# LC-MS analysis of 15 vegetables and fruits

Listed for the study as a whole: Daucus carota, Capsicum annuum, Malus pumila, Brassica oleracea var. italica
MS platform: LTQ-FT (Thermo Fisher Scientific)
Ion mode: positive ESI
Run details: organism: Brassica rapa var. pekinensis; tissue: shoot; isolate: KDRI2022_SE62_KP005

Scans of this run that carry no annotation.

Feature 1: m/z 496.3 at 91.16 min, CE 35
184.0, 34
478.4, 100

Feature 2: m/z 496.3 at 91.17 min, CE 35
184.0, 40
185.0, 9
478.5, 38
479.4, 100

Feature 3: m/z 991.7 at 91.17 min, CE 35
478.4, 32
479.4, 36
480.3, 7
496.3, 97
497.3, 100
498.4, 19
510.4, 7
511.4, 7
599.3, 8
600.3, 12

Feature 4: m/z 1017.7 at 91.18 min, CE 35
478.5, 32
496.3, 100
504.3, 26
510.4, 10
522.2, 68
536.3, 8
625.3, 9
679.2, 8

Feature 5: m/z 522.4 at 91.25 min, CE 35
184.0, 100
185.0, 21
478.4, 5
504.6, 12
505.5, 61

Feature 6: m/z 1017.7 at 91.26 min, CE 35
478.4, 39
479.4, 23
496.3, 100
497.3, 61
504.5, 26
505.5, 21
510.5, 7
522.3, 69
523.3, 32
536.3, 6
625.3, 13
626.3, 13
653.0, 5
680.3, 4
959.5, 6
991.4, 17

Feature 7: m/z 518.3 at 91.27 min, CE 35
431.1, 13
459.3, 100
487.2, 43
500.4, 6

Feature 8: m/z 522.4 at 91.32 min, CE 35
184.0, 100
504.3, 59

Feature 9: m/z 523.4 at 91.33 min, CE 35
184.0, 100
185.0, 22
504.7, 11
505.5, 63

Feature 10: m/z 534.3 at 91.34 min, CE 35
475.2, 100
516.4, 11

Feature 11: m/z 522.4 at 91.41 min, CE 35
184.0, 100
504.4, 65

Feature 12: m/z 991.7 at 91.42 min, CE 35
478.3, 40
496.3, 100
510.4, 6
599.3, 9

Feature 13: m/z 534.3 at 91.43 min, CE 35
475.3, 100
516.4, 11

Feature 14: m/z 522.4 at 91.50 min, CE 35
184.0, 100
504.4, 64

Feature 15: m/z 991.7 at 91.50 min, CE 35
478.4, 46
496.3, 100
510.4, 7
599.4, 9

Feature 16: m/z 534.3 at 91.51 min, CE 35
475.2, 100
515.9, 7

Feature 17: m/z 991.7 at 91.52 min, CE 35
478.3, 38
479.3, 23
496.3, 100
497.4, 45
510.3, 9
511.3, 5
599.3, 8
600.3, 7

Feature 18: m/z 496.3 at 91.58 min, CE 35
184.0, 33
478.4, 100

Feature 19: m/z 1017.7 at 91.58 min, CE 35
478.4, 37
496.3, 100
504.4, 25
510.5, 8
522.3, 69
625.3, 15
679.4, 8
958.6, 6
999.2, 4

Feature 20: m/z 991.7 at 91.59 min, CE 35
478.4, 43
496.3, 100
510.4, 7
599.3, 9

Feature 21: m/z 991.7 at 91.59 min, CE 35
478.3, 39
479.4, 21
496.3, 100
497.3, 65
510.3, 6
599.3, 7
600.3, 6

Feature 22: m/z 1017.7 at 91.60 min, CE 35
478.4, 62
479.4, 26
496.3, 100
497.3, 51
504.5, 19
505.3, 13
511.5, 4
522.3, 48
523.2, 43
537.5, 4
625.4, 7
626.3, 9
680.4, 8
991.7, 4
999.2, 7

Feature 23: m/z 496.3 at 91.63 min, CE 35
184.0, 35
478.3, 100

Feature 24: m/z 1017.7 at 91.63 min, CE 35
478.4, 34
496.3, 100
504.4, 19
510.5, 4
522.3, 69
536.3, 6
625.3, 9
679.3, 6
958.6, 7

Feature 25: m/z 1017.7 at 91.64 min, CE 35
478.4, 67
479.4, 32
496.3, 100
497.4, 68
504.4, 23
505.5, 9
510.4, 7
511.4, 18
522.2, 45
523.2, 27
536.3, 9
537.3, 7
625.1, 6
626.3, 15
743.7, 5
987.3, 7

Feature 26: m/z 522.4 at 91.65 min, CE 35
184.0, 85
185.1, 34
185.9, 25
478.3, 4
496.3, 4
506.4, 100

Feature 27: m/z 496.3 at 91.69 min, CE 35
184.0, 32
478.3, 100

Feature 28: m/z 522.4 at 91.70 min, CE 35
183.9, 100
185.0, 14
504.3, 20
505.4, 52

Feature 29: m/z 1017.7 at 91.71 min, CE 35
478.3, 37
496.4, 100
504.3, 27
510.4, 10
522.2, 59
625.3, 18
679.5, 8

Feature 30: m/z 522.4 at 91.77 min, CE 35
184.0, 100
185.0, 19
504.4, 24
505.4, 52

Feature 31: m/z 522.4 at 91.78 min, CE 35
184.0, 100
185.0, 30
186.0, 24
496.2, 5
505.8, 21
506.5, 68

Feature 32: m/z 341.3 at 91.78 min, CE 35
169.0, 4
172.9, 5
187.1, 5
247.1, 4
305.3, 6
323.2, 100

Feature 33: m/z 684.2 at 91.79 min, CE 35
325.1, 7
341.1, 57
355.1, 19
358.5, 7
429.0, 100
666.6, 8

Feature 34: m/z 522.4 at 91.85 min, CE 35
184.0, 100
504.4, 60

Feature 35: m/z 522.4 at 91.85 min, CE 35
184.0, 100
185.0, 21
504.4, 18
505.4, 61

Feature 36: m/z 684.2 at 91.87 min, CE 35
220.9, 5
325.1, 8
341.1, 48
355.1, 16
429.0, 100
625.3, 6
665.6, 5

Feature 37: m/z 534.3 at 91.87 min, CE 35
268.0, 4
475.3, 100
507.3, 4
516.0, 14
516.9, 8

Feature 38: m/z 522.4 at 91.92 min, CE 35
184.0, 100
504.4, 57

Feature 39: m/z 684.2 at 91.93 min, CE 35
267.0, 6
325.0, 8
341.1, 50
355.1, 22
358.8, 6
429.0, 100
625.4, 4
666.6, 5

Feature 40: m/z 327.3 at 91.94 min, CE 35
214.1, 5
228.1, 5
250.2, 7
282.3, 5
292.1, 5
310.2, 100

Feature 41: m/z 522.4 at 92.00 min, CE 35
183.9, 100
504.3, 62

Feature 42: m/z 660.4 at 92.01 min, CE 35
241.0, 8
519.4, 100

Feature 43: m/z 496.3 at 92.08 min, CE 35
184.0, 37
478.4, 100

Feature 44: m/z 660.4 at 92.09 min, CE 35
241.1, 8
519.4, 100

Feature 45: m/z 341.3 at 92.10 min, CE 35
305.2, 6
323.3, 100

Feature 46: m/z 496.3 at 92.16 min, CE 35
184.0, 37
478.3, 100

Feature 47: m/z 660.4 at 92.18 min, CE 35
241.1, 10
519.4, 100

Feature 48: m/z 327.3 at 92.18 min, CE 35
214.2, 6
228.1, 7
250.2, 6
282.3, 5
292.3, 4
310.2, 100

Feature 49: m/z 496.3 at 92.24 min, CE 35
184.0, 37
478.4, 100

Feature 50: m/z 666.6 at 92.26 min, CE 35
264.2, 29
311.4, 10
337.4, 11
374.3, 7
383.4, 10
392.9, 7
423.1, 11
430.8, 9
435.3, 8
444.0, 10
489.3, 13
495.3, 9
506.8, 9
553.7, 14
568.8, 15
575.7, 14
585.3, 8
600.4, 13
606.3, 10
613.2, 9
617.3, 32
622.2, 11
630.4, 24
633.3, 11
635.2, 30
648.4, 100
649.3, 17
666.5, 7

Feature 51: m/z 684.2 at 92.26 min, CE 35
281.2, 5
325.0, 5
326.1, 4
341.1, 48
342.0, 46
355.1, 18
356.1, 10
429.0, 100
430.0, 90
625.5, 6
642.7, 8
666.4, 13
667.3, 6
